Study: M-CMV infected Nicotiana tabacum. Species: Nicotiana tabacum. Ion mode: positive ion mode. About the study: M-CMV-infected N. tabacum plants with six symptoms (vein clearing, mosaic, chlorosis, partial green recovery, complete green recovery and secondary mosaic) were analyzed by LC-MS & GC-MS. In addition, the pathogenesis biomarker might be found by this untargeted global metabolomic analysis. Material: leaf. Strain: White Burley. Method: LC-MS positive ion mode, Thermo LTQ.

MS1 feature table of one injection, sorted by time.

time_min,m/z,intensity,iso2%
4.73,338.3,2.2e4,-
4.74,234.2,3.5e4,-
4.74,437.3,1.6e4,-
4.74,317.2,1.6e4,-
4.74,545.6,1.4e4,-
4.74,649.7,1.3e4,-
4.74,365.4,1.2e4,-
4.74,177.1,1.1e4,-
4.74,451.4,9.9e3,-
4.75,309.3,2.3e4,-
4.75,688.4,1.6e4,-
4.75,617.6,1.5e4,-
4.75,506.7,1.3e4,-
4.75,686.3,1.3e4,-
4.75,687.5,1.3e4,-
4.75,535.8,1.2e4,-
4.75,306.3,1.1e4,-
4.75,366.4,1.1e4,-
4.75,105.9,5.5e4,-
4.75,588.2,3.5e4,-
4.75,305.2,3.1e4,-
4.75,593.5,2.6e4,-
4.75,90.1,2.2e4,-
4.75,118.1,2.0e4,-
4.75,500.9,1.5e4,-
4.75,148.1,1.4e4,-
4.75,130.1,1.3e4,-
4.75,883.1,1.3e4,-
4.75,587.1,1.2e4,-
4.75,298.3,1.1e4,-
4.75,297.3,1.1e4,-
4.75,176.1,1.0e4,-
4.76,213.2,3.3e4,-
4.76,221.2,3.0e4,-
4.76,389.4,2.9e4,-
4.76,325.2,2.6e4,-
4.76,849.5,2.0e4,-
4.76,94.1,1.9e4,-
4.76,967.2,1.3e4,-
4.76,405.2,1.3e4,-
